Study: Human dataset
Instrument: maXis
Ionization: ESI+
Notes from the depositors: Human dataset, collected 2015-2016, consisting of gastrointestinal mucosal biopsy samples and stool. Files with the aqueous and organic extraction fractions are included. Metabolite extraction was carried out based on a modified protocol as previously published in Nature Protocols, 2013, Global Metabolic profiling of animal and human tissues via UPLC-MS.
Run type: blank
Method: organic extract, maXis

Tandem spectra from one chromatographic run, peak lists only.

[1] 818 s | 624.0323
masses: [624.032, 622.029, 558.015, 540.005, 477.989, 475.992, 455.986, 415.972, 413.976, 393.970, 331.952]
heights: [2, 100, 4, 13, 6, 4, 4, 2, 2, 3, 2]

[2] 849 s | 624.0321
masses: [624.034, 622.029, 558.014, 540.005, 477.989, 475.994, 455.988, 415.972, 413.975, 393.968, 331.952, 289.944]
heights: [3, 100, 5, 13, 5, 4, 2, 3, 2, 4, 2, 2]

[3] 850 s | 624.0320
masses: [624.032, 622.029, 558.016, 540.005, 477.988, 475.993, 455.986, 415.971, 413.977, 393.971, 331.953]
heights: [3, 100, 5, 14, 6, 4, 3, 3, 2, 4, 2]

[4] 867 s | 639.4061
masses: [639.405, 602.402, 499.020, 481.124, 473.179, 433.345, 343.229, 336.858, 335.122, 294.956, 291.019, 247.163, 199.093, 182.889]
heights: [100, 5, 5, 4, 4, 4, 5, 4, 4, 6, 5, 4, 4, 4]

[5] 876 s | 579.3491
masses: [579.348, 574.778, 508.668, 443.133, 406.699, 378.031, 344.295, 341.167, 339.184, 328.240, 302.148, 301.144, 227.029, 221.886]
heights: [100, 7, 8, 7, 7, 8, 7, 7, 7, 8, 7, 21, 8, 8]

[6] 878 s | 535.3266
masses: [535.325, 533.539, 469.704, 435.677, 395.086, 359.265, 358.963, 354.814, 339.160, 268.943, 264.280, 226.928, 206.917, 201.128]
heights: [100, 11, 10, 10, 10, 11, 11, 10, 10, 10, 12, 11, 11, 10]

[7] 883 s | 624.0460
masses: [624.046, 622.041, 558.025, 541.017, 540.016, 477.997, 476.001, 455.994, 393.977, 331.959]
heights: [3, 100, 4, 3, 15, 7, 4, 3, 4, 2]

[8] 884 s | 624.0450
masses: [624.044, 622.041, 558.025, 541.019, 540.016, 477.998, 476.002, 455.994, 415.979, 413.985, 393.977, 331.960]
heights: [3, 100, 6, 2, 15, 5, 3, 3, 3, 3, 4, 2]

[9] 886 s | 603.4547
masses: [603.455, 514.152, 506.988, 495.139, 384.231, 367.290, 357.012, 348.819, 323.173, 322.252, 294.924, 255.030, 246.840, 149.139]
heights: [100, 6, 7, 7, 7, 7, 6, 6, 7, 6, 6, 6, 6, 7]

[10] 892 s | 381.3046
masses: [338.352, 297.110, 269.943, 254.260, 214.259, 209.196, 207.260, 167.156, 162.912, 149.133, 137.139, 128.108, 100.079, 85.901]
heights: [100, 53, 63, 49, 87, 72, 60, 82, 49, 49, 52, 81, 52, 50]

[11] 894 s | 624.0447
masses: [624.046, 622.043, 558.028, 541.022, 540.017, 477.998, 476.004, 455.997, 415.981, 413.985, 393.978, 331.958]
heights: [3, 100, 5, 3, 13, 6, 3, 3, 3, 2, 3, 2]

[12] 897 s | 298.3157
masses: [298.315, 267.161, 257.253, 256.268, 235.900, 201.013, 198.989, 184.896, 179.062, 155.092, 148.091, 122.110, 119.958, 102.092]
heights: [100, 8, 12, 14, 18, 8, 8, 8, 10, 8, 9, 8, 9, 8]

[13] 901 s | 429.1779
masses: [416.159, 415.151, 383.166, 315.202, 280.955, 280.815, 201.047, 187.031, 179.014, 176.996, 175.031, 173.036, 147.016, 144.980]
heights: [96, 100, 70, 74, 69, 73, 70, 72, 73, 73, 60, 70, 64, 91]

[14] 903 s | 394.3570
masses: [394.356, 331.190, 322.261, 207.101, 203.039, 197.068, 173.018, 171.000, 159.005, 151.152, 141.034, 135.103, 134.100, 115.969]
heights: [100, 6, 9, 6, 6, 6, 8, 8, 9, 6, 6, 6, 39, 9]

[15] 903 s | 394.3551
masses: [394.358, 323.271, 322.261, 313.179, 189.010, 185.016, 184.890, 181.050, 171.002, 141.005, 134.102, 126.970, 115.968, 112.998]
heights: [100, 7, 5, 4, 4, 4, 5, 6, 4, 4, 13, 6, 6, 4]

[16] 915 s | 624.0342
masses: [624.032, 622.029, 558.015, 540.005, 477.988, 475.993, 455.987, 415.970, 413.975, 395.962, 393.970]
heights: [3, 100, 5, 16, 5, 3, 3, 3, 3, 2, 4]

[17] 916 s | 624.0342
masses: [624.033, 622.029, 558.017, 541.007, 540.006, 477.990, 475.995, 457.979, 455.987, 415.971, 413.976, 393.969, 331.953]
heights: [4, 100, 6, 2, 14, 6, 4, 2, 4, 3, 2, 4, 3]

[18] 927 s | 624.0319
masses: [624.031, 622.029, 558.015, 540.005, 477.989, 475.992, 455.987, 413.977, 393.970, 351.960, 331.953]
heights: [3, 100, 6, 15, 7, 3, 4, 4, 5, 3, 3]

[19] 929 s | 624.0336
masses: [624.033, 622.028, 558.017, 540.005, 477.987, 475.994, 455.986, 413.977, 393.970, 331.954]
heights: [3, 100, 5, 14, 8, 4, 3, 3, 5, 2]

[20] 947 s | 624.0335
masses: [624.033, 622.028, 558.014, 540.005, 477.988, 475.993, 455.988, 415.973, 413.977, 393.969, 331.953]
heights: [3, 100, 4, 15, 6, 4, 2, 3, 3, 4, 2]

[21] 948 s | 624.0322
masses: [624.032, 622.029, 558.015, 541.008, 540.005, 477.987, 475.991, 455.987, 415.972, 413.976, 393.968, 351.960]
heights: [3, 100, 6, 2, 14, 7, 4, 3, 3, 3, 5, 2]

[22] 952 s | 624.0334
masses: [624.031, 622.029, 558.016, 541.007, 540.005, 477.988, 475.991, 455.986, 413.976, 393.970]
heights: [3, 100, 5, 2, 14, 6, 4, 2, 2, 3]

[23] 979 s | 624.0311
masses: [622.029, 558.014, 540.004, 477.987, 475.993, 455.986, 415.971, 413.975, 393.969]
heights: [100, 5, 12, 5, 3, 3, 2, 2, 4]

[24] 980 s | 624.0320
masses: [624.033, 622.029, 558.015, 540.005, 477.988, 475.992, 455.986, 393.970]
heights: [3, 100, 4, 11, 5, 3, 3, 3]

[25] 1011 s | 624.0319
masses: [624.031, 622.028, 558.014, 541.007, 540.004, 477.987, 475.992, 455.986, 413.975, 393.969, 331.952]
heights: [2, 100, 4, 2, 14, 5, 3, 3, 2, 4, 2]

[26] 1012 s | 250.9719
masses: [233.063, 187.063, 172.872, 167.885, 143.001, 133.970, 117.960, 116.960, 115.959, 113.962, 106.117, 103.943, 97.994, 46.970]
heights: [7, 7, 7, 7, 8, 41, 7, 7, 100, 11, 8, 7, 8, 7]

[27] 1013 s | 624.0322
masses: [622.028, 558.014, 540.004, 477.988, 475.990, 455.984, 415.972, 413.976, 393.969, 331.952]
heights: [100, 4, 12, 5, 3, 3, 2, 2, 3, 2]

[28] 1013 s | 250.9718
masses: [233.908, 219.929, 210.929, 195.928, 188.974, 162.875, 141.063, 135.975, 133.994, 133.972, 131.974, 115.959, 114.961, 113.963]
heights: [7, 7, 11, 7, 8, 7, 8, 6, 6, 17, 6, 100, 7, 14]

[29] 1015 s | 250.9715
masses: [242.854, 236.838, 227.876, 196.934, 171.922, 168.045, 168.001, 145.961, 134.969, 133.969, 133.920, 116.964, 115.959, 113.964]
heights: [8, 14, 9, 11, 9, 10, 9, 9, 9, 53, 9, 9, 100, 21]

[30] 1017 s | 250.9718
masses: [225.918, 215.909, 208.945, 208.104, 206.927, 183.910, 167.917, 152.950, 143.858, 133.969, 132.958, 116.970, 115.960, 113.965]
heights: [8, 9, 14, 8, 9, 9, 14, 9, 8, 18, 8, 7, 100, 24]

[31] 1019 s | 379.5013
masses: [373.962, 356.182, 355.195, 337.184, 336.172, 335.158, 331.215, 295.198, 269.937, 212.918, 197.033, 176.893, 115.959, 113.965]
heights: [26, 27, 22, 22, 23, 23, 46, 22, 24, 26, 24, 23, 100, 24]

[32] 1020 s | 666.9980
masses: [632.639, 624.018, 623.031, 622.027, 602.027, 558.023, 539.996, 529.708, 477.984, 390.817, 342.412, 290.798, 289.979, 284.937]
heights: [6, 9, 14, 100, 6, 7, 21, 6, 6, 6, 6, 6, 6, 7]

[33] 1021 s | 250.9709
masses: [212.882, 210.952, 195.906, 171.870, 170.972, 168.014, 145.086, 134.975, 133.971, 131.979, 116.961, 115.961, 113.963, 113.907]
heights: [11, 11, 12, 10, 11, 11, 12, 10, 25, 11, 17, 100, 11, 11]

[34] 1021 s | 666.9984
masses: [623.035, 622.535, 622.025, 566.362, 558.020, 540.000, 509.774, 461.917, 455.994, 360.170, 345.922, 284.125, 192.943, 158.964]
heights: [24, 7, 100, 6, 11, 13, 6, 5, 6, 6, 5, 6, 5, 7]

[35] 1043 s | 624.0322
masses: [624.032, 622.028, 558.015, 540.005, 477.988, 475.992, 455.985, 413.975, 393.970]
heights: [2, 100, 5, 12, 6, 3, 3, 2, 3]

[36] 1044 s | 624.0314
masses: [624.031, 622.029, 558.015, 540.004, 477.987, 475.991, 455.985, 393.970]
heights: [2, 100, 5, 13, 5, 3, 2, 3]

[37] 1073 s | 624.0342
masses: [624.033, 622.029, 558.014, 540.005, 477.988, 475.992, 455.985, 415.973, 413.977, 393.970]
heights: [2, 100, 5, 13, 5, 3, 3, 2, 2, 4]

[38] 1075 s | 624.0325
masses: [624.035, 622.029, 558.016, 540.004, 477.988, 475.992, 455.986, 415.971, 413.977, 393.969]
heights: [2, 100, 4, 12, 5, 3, 3, 2, 2, 4]

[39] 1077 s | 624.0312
masses: [624.031, 622.029, 558.016, 540.004, 477.988, 475.991, 455.987, 415.973, 413.977, 393.970, 331.952]
heights: [2, 100, 4, 14, 6, 4, 2, 2, 3, 4, 3]

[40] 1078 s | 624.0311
masses: [624.031, 622.029, 558.017, 540.005, 477.987, 475.993, 455.987, 415.971, 413.974, 393.970, 331.953]
heights: [3, 100, 5, 14, 6, 5, 4, 2, 3, 4, 3]

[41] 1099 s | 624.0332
masses: [624.033, 622.029, 558.015, 541.006, 540.006, 477.989, 475.992, 455.987, 415.971, 413.976, 393.970, 331.953]
heights: [3, 100, 5, 2, 13, 5, 4, 3, 2, 3, 4, 2]

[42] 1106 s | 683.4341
masses: [683.431, 622.029, 598.328, 527.146, 524.247, 517.063, 446.910, 407.319, 385.164, 227.127, 199.091, 142.064, 118.973, 63.944]
heights: [100, 5, 5, 6, 5, 5, 5, 5, 6, 5, 5, 6, 5, 6]

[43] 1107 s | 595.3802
masses: [595.380, 556.890, 509.261, 450.941, 445.130, 438.104, 420.845, 293.121, 291.973, 289.151, 171.063, 156.001, 131.067, 127.037]
heights: [100, 4, 5, 4, 4, 4, 4, 4, 5, 3, 4, 4, 4, 4]

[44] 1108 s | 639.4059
masses: [639.406, 597.223, 540.921, 430.755, 389.157, 378.804, 359.210, 338.175, 332.974, 323.245, 268.945, 262.900, 159.010, 104.118]
heights: [100, 10, 10, 10, 10, 10, 12, 12, 10, 11, 10, 11, 10, 12]

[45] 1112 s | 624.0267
masses: [624.026, 622.023, 558.009, 541.001, 540.000, 477.985, 475.987, 455.981, 413.971, 393.967, 331.949]
heights: [3, 100, 5, 2, 14, 5, 3, 3, 2, 4, 2]

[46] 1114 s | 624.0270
masses: [624.028, 622.023, 558.007, 540.000, 477.984, 475.988, 455.980, 415.965, 413.971, 393.966]
heights: [3, 100, 4, 12, 6, 4, 3, 2, 2, 3]

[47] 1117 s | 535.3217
masses: [535.323, 419.102, 398.081, 357.051, 328.715, 278.980, 272.983, 271.127, 248.992, 243.121, 188.044, 181.021, 178.872, 95.086]
heights: [100, 8, 8, 8, 8, 8, 8, 8, 8, 9, 10, 8, 8, 9]

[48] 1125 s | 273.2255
masses: [273.226, 259.203, 258.201, 245.201, 202.168, 201.165, 188.123, 163.116, 145.104, 135.081, 119.090, 111.083, 105.071, 97.066]
heights: [100, 26, 62, 18, 17, 51, 18, 30, 22, 22, 25, 21, 19, 26]

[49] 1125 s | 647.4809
masses: [647.477, 644.981, 524.675, 373.233, 357.207, 351.253, 346.976, 342.183, 310.184, 302.979, 233.150, 184.024, 160.840, 134.093]
heights: [100, 9, 7, 9, 10, 11, 7, 16, 7, 7, 7, 8, 8, 9]

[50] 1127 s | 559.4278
masses: [559.427, 539.352, 474.106, 399.081, 352.960, 289.951, 241.995, 232.111, 166.914, 163.915, 157.106, 149.101, 147.090, 109.103]
heights: [100, 11, 10, 10, 10, 9, 10, 11, 10, 12, 12, 10, 11, 10]

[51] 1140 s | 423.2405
masses: [421.301, 341.191, 203.017, 189.001, 185.007, 184.980, 176.981, 174.985, 173.006, 172.985, 170.991, 167.030, 160.985, 158.993]
heights: [40, 31, 46, 48, 100, 51, 36, 69, 57, 32, 82, 44, 45, 52]

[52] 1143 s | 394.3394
masses: [394.340, 347.246, 322.250, 290.846, 201.014, 191.016, 189.004, 185.006, 172.000, 170.993, 153.014, 147.025, 134.094, 115.963]
heights: [100, 3, 6, 3, 3, 4, 5, 4, 4, 5, 4, 3, 15, 3]

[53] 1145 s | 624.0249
masses: [624.021, 622.023, 558.008, 541.002, 539.999, 477.983, 475.989, 455.982, 415.970, 413.973, 393.967]
heights: [3, 100, 4, 2, 12, 7, 3, 4, 3, 2, 5]

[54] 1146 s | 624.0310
masses: [624.030, 622.026, 558.012, 540.004, 477.987, 475.988, 455.985, 415.968, 413.974, 393.967, 351.957]
heights: [2, 100, 5, 15, 6, 5, 4, 3, 3, 5, 3]

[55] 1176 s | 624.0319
masses: [624.031, 622.029, 558.016, 541.007, 540.005, 477.989, 475.991, 455.989, 415.973, 413.976, 393.970, 351.961, 331.951]
heights: [2, 100, 4, 2, 15, 7, 3, 3, 3, 3, 3, 3, 2]

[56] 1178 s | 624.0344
masses: [622.029, 558.016, 540.005, 477.989, 475.994, 455.986, 415.973, 413.976, 393.970, 269.935]
heights: [100, 5, 15, 5, 4, 4, 2, 2, 4, 2]
